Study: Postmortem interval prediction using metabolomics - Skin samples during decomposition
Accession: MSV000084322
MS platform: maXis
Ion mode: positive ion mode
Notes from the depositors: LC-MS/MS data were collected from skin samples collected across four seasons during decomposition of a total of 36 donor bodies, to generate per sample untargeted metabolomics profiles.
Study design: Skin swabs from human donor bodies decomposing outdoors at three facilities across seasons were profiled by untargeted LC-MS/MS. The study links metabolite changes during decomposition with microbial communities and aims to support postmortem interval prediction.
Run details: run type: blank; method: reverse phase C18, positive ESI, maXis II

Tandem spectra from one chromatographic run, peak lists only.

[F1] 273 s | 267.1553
m/z 84.086|39  167.136|34  207.059|95  227.047|61  247.078|171  251.202|117  259.063|44  267.154|1000

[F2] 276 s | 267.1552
m/z 132.989|210  174.084|151  189.097|120  206.107|65  226.148|40  231.158|148  249.222|216  262.042|204  265.260|145  267.154|1000

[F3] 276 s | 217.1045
m/z 105.031|1000  106.020|203  113.963|214  151.936|138  160.099|272  181.111|203  183.993|159  197.013|159  215.016|134  217.103|848

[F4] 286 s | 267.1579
m/z 149.085|239  153.085|168  158.062|250  167.140|175  216.028|250  249.152|268  250.157|143  251.086|175  251.124|189  267.155|1000

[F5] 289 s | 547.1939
m/z 228.910|26  233.080|144  261.091|36  267.053|36  337.031|29  337.105|1000  338.112|175  339.110|67  339.216|40  490.378|32

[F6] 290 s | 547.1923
m/z 229.054|31  233.080|192  234.061|23  267.067|26  287.048|24  337.048|109  337.102|1000  338.096|195  339.093|25  397.060|25

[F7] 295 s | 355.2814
m/z 263.067|87  304.184|90  308.089|158  318.016|68  337.126|95  349.176|136  353.014|92  353.077|76  353.261|87  355.280|1000

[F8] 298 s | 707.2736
m/z 201.908|41  327.063|43  337.075|38  337.112|103  359.043|43  365.040|62  365.137|1000  366.118|141  394.927|48  411.007|43

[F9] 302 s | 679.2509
m/z 243.086|17  258.007|11  337.104|506  338.103|108  339.091|12  365.021|32  365.135|1000  366.137|290  367.145|33  368.153|11

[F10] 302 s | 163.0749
m/z 104.999|126  105.028|332  105.045|65  163.078|1000

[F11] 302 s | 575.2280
m/z 156.041|50  233.076|61  261.113|243  337.011|59  337.100|634  338.055|57  338.108|64  365.137|1000  366.137|101  507.982|51

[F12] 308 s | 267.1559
m/z 153.028|706  163.049|559  163.080|838  243.977|676  245.028|603  247.243|867  249.125|544  249.157|1000  251.196|823  265.135|779

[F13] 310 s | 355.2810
m/z 105.015|1000  105.038|702  154.966|719  229.049|912  279.219|596  303.174|596  313.095|491  321.215|649  339.061|982  353.249|842

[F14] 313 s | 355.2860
m/z 105.036|1000  149.015|619  255.232|417  294.952|155  304.195|453  331.048|548  332.327|560  336.134|453  349.307|476  353.281|595

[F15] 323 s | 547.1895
m/z 133.968|36  227.068|32  233.070|105  266.995|28  270.069|37  337.106|1000  338.100|168  339.090|27  347.151|35  496.987|34

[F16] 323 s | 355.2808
m/z 131.088|1000  201.996|821  277.075|625  309.895|571  313.205|607  314.255|1000  331.296|643  353.272|821

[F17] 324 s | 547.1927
m/z 113.962|33  202.066|41  233.077|174  337.003|32  337.102|1000  338.017|38  338.110|205  339.108|49  421.161|30  506.057|50

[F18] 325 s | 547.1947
m/z 219.074|26  233.031|58  233.077|179  321.825|42  336.964|29  337.105|1000  338.032|29  338.105|265  343.217|28  433.903|26

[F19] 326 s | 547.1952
m/z 133.976|36  224.910|37  233.075|131  297.178|29  337.104|1000  338.077|103  338.112|234  339.104|48  359.239|31  451.932|30

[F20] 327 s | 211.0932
m/z 97.103|234  105.035|370  106.039|343  149.045|501  149.061|1000  150.049|310  150.068|221  151.022|231  207.048|106

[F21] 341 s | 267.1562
m/z 111.108|168  226.977|205  245.042|133  261.023|56  265.098|117  267.154|1000

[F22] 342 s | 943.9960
m/z 145.079|162  317.184|150  319.932|194  333.021|174  337.092|261  365.105|209  375.169|154  389.068|158  649.358|166  943.990|1000

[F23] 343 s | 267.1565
m/z 105.979|409  223.203|909  226.010|341  243.026|500  245.021|545  248.247|1000  249.151|773  251.210|977  262.970|591

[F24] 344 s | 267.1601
m/z 177.094|843  200.090|417  205.198|437  227.035|250  229.059|354  245.060|771  249.139|1000  250.185|333  251.198|833  265.260|864

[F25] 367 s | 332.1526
m/z 105.027|178  145.015|153  149.027|141  149.034|151  149.059|1000  150.055|146  179.108|176  248.146|124  313.145|116  330.334|119

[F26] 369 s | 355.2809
m/z 113.077|558  211.108|721  230.149|535  234.087|675  238.851|605  313.306|744  331.292|814  332.304|1000  335.217|430  352.698|465

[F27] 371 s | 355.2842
m/z 128.094|486  151.122|1000  222.065|500  233.048|714  239.075|671  283.083|600  288.928|429  304.176|400  331.296|514  333.311|557

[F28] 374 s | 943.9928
m/z 233.069|190  291.090|102  344.950|102  564.147|94  566.921|80  598.876|104  637.100|160  733.962|102  853.527|96  943.992|1000

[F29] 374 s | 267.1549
m/z 125.090|187  161.044|36  215.189|161  231.106|141  245.045|184  250.141|85  251.200|164  265.132|118  267.153|1000

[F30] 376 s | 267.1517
m/z 97.102|919  110.970|608  113.101|1000  122.096|527  140.098|594  245.105|446  251.198|716  257.239|581

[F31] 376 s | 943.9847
m/z 171.120|871  289.108|982  342.213|741  360.178|741  386.859|1000  447.014|889  485.381|871  615.032|722  750.083|1000  879.137|759

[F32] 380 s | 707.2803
m/z 165.073|53  337.095|104  338.094|49  350.983|55  363.133|50  365.038|59  365.081|160  365.135|1000  366.126|138  367.149|77

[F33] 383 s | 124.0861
m/z 123.096|201  124.021|172  124.086|1000  124.207|39

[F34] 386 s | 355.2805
m/z 135.090|124  141.131|117  237.129|163  331.302|143  332.240|91  335.249|96  351.217|100  353.068|91  353.273|130  355.280|1000

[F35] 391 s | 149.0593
m/z 105.033|389  149.058|1000

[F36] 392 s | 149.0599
m/z 105.028|136  149.058|1000

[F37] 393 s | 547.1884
m/z 175.985|48  229.908|38  233.079|188  235.118|39  273.119|40  276.915|38  321.237|43  337.099|1000  338.111|248  339.125|53

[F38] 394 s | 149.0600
m/z 105.037|348  149.061|1000

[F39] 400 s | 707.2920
m/z 184.069|113  337.094|117  365.066|66  365.134|1000  366.139|266  367.130|59  391.086|55  399.254|52  431.177|56  495.051|52

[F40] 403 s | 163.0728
m/z 105.036|1000  106.010|358

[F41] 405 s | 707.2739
m/z 184.070|51  267.170|80  297.101|72  337.105|91  365.034|58  365.061|96  365.139|1000  366.125|267  367.146|109  395.031|68

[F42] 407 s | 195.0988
m/z 120.948|239  135.050|159  137.053|255  153.947|151  173.931|48  195.098|1000

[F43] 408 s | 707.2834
m/z 184.079|78  293.950|93  301.174|71  337.091|304  365.021|133  365.094|264  365.137|1000  366.106|105  366.145|296  367.143|197

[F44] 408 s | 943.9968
m/z 91.056|169  291.041|129  319.896|192  333.234|166  337.102|135  390.004|152  399.108|155  454.966|129  927.970|149  944.006|1000

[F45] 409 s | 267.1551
m/z 111.116|266  111.973|875  127.073|797  155.111|875  169.037|484  200.983|750  225.115|641  251.238|1000  265.135|703

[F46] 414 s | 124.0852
m/z 106.007|109  124.086|1000

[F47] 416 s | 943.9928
m/z 195.063|180  249.154|138  267.142|226  365.153|187  454.269|193  468.044|111  486.839|203  565.322|138  654.392|128  943.983|1000

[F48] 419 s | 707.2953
m/z 184.047|52  337.054|55  337.100|225  339.090|47  364.972|59  365.091|206  365.132|1000  366.142|413  395.061|135  663.226|74

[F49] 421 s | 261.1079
m/z 99.078|43  261.108|1000

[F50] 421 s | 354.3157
m/z 95.011|427  115.061|327  233.084|556  285.164|333  317.212|269  331.267|468  331.303|1000  332.259|339  332.296|643  349.320|269

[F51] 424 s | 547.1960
m/z 233.076|109  244.035|62  251.234|56  304.883|45  336.138|50  336.991|46  337.105|1000  338.106|327  382.928|45  388.145|51

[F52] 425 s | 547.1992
m/z 113.068|56  233.054|58  233.086|161  234.012|61  247.050|57  336.994|49  337.103|1000  338.111|202  383.239|51  505.832|50

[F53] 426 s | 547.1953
m/z 231.203|29  233.075|177  234.102|43  337.101|1000  338.062|167  338.107|257  339.104|55  402.318|57  424.046|41  503.006|31

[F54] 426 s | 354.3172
m/z 95.018|319  117.068|314  147.075|323  148.063|294  222.037|172  230.144|221  261.242|191  308.294|274  313.281|250  331.307|1000

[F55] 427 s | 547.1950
m/z 217.079|78  233.080|206  234.069|69  336.992|46  337.025|44  337.104|1000  338.102|392  339.094|40  379.984|40  427.345|54

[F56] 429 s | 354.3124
m/z 95.015|875  125.138|766  249.015|688  264.286|578  313.269|610  331.240|875  331.303|1000  332.291|547  337.187|750  349.317|516

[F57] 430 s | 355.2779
m/z 101.037|340  135.123|276  158.966|271  297.239|325  308.845|276  313.271|310  313.298|251  331.306|1000  332.309|512  353.268|251

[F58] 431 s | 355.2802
m/z 156.126|875  217.075|500  222.035|521  285.031|416  331.299|885  332.319|469  333.297|510  349.306|1000  353.242|979  353.265|625

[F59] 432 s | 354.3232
m/z 99.050|294  177.134|224  253.301|229  295.030|229  313.272|247  313.294|365  331.307|1000  332.307|665  349.243|347  352.331|341

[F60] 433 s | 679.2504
m/z 337.029|34  337.104|562  338.106|105  339.109|22  352.247|13  365.046|42  365.136|1000  366.059|32  366.139|261  367.129|27

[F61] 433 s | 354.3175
m/z 77.003|183  101.039|141  111.122|148  131.085|200  177.131|169  253.290|197  259.846|228  313.294|310  331.304|1000  332.297|197

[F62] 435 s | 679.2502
m/z 337.003|11  337.104|441  338.105|125  363.176|18  365.051|27  365.136|1000  366.140|205  367.144|25

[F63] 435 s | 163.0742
m/z 105.025|1000

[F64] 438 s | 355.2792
m/z 99.065|346  101.043|303  105.018|226  159.118|234  203.141|218  310.315|214  331.308|685  353.068|202  353.256|300  355.280|1000

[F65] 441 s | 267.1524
m/z 105.018|1000  109.102|595  167.098|643  185.157|619  212.144|953  249.147|536  253.106|393  265.136|286

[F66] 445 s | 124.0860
m/z 123.094|102  124.037|74  124.057|257  124.089|1000

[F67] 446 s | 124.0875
m/z 84.063|42  124.089|1000

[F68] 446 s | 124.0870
m/z 124.042|48  124.062|101  124.087|1000

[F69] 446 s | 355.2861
m/z 222.104|277  226.962|252  246.237|228  296.300|267  330.866|252  331.296|1000  332.313|416  339.265|223  350.273|257  353.255|376

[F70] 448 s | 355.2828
m/z 117.074|172  313.284|240  315.131|167  331.296|510  332.317|180  333.285|193  349.233|180  349.321|216  353.282|323  355.279|1000

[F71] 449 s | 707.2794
m/z 337.099|79  363.242|48  365.067|138  365.135|1000  366.065|58  366.140|271  367.117|60  395.040|45  395.076|54  442.976|55

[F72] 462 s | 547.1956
m/z 233.047|43  233.077|96  321.094|41  337.047|180  337.108|1000  338.111|211  339.124|40  365.143|36  396.961|33  545.372|34

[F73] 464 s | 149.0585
m/z 105.023|440  105.039|1000

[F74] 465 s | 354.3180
m/z 79.021|102  99.055|145  121.063|143  165.096|106  179.109|147  313.286|214  331.297|1000  332.308|231  349.316|131  354.314|825

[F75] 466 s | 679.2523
m/z 115.052|11  337.027|31  337.105|634  338.106|115  338.214|12  339.106|27  365.133|1000  366.065|30  366.138|305  367.141|50

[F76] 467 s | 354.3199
m/z 97.055|118  195.102|108  243.074|177  265.227|154  313.284|169  331.226|267  331.305|360  332.310|172  335.009|140  354.317|1000

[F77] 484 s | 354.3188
m/z 99.062|373  211.177|207  233.062|210  283.259|210  313.296|383  331.271|539  331.304|1000  332.309|230  333.323|200  354.314|925

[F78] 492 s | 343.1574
m/z 105.032|310  163.075|1000  221.161|49  341.271|219

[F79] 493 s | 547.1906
m/z 228.997|84  233.038|96  233.086|187  295.228|134  336.690|91  337.102|1000  338.094|363  434.957|124  464.272|77  513.293|87

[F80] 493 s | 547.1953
m/z 205.084|79  230.084|54  233.083|219  234.084|49  236.069|75  261.183|75  337.106|1000  338.103|328  479.337|51  545.282|53

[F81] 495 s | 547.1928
m/z 218.095|77  221.150|93  233.049|81  233.077|230  337.054|185  337.107|1000  338.079|239  338.102|347  339.105|195  545.672|114

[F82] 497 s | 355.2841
m/z 135.085|122  166.121|129  222.063|134  294.259|172  331.305|855  332.310|125  333.235|122  349.242|150  349.312|122  355.285|1000

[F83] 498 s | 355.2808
m/z 82.944|95  90.025|110  95.017|119  162.910|76  181.077|77  222.052|142  249.261|79  331.289|292  353.266|143  355.280|1000

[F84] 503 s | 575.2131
m/z 194.114|217  227.120|217  233.078|400  233.165|208  261.078|278  261.103|642  337.104|1000  365.118|944  366.139|203  554.021|208

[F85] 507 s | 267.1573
m/z 97.099|879  101.059|896  265.135|1000

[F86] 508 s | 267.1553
m/z 109.066|1000  192.873|641  249.120|207

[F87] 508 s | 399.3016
m/z 82.948|99  240.225|188  337.118|226  337.878|55  338.100|110  353.074|93  353.778|96  397.279|78  399.307|1000

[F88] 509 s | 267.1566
m/z 109.107|99  155.107|164  196.044|96  267.155|1000

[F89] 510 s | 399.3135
m/z 190.893|792  191.183|792  233.072|667  263.236|625  271.085|611  275.267|486  338.113|556  379.268|500  383.226|597  397.279|1000

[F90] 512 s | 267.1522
m/z 139.091|1000  231.054|693  239.151|654

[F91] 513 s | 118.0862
m/z 117.039|98  117.114|113  118.087|1000

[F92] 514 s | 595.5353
m/z 111.104|304  280.275|304  281.276|265  283.154|383  310.317|391  313.272|1000  339.288|683  381.019|257  576.484|291  578.514|422

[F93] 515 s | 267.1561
m/z 175.140|72  208.901|112  213.139|73  249.110|47  249.144|72  251.212|91  267.153|1000

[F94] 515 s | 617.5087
m/z 262.243|247  289.140|156  298.257|125  305.140|161  337.115|132  338.092|143  361.195|114  473.091|120  613.491|135  617.514|1000

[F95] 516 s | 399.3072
m/z 109.099|158  234.918|185  261.102|149  314.091|194  350.218|109  355.186|53  381.302|154  396.970|116  397.287|102  399.308|1000

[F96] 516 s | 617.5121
m/z 157.123|462  233.186|596  264.249|491  268.931|462  305.135|529  337.112|1000  602.569|500  615.418|491  615.471|596  615.523|577

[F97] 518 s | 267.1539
m/z 125.056|137  183.182|158  193.191|101  224.202|83  233.067|87  249.137|69  267.154|1000

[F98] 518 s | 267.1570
m/z 167.136|640  175.148|534  225.000|387  231.132|453  233.098|1000  238.064|627  244.957|707

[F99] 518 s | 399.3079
m/z 203.169|136  261.117|83  330.917|126  337.105|90  397.241|78  397.353|87  399.308|1000

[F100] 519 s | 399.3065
m/z 338.105|94  343.216|89  381.309|99  397.217|65  397.280|157  399.311|1000
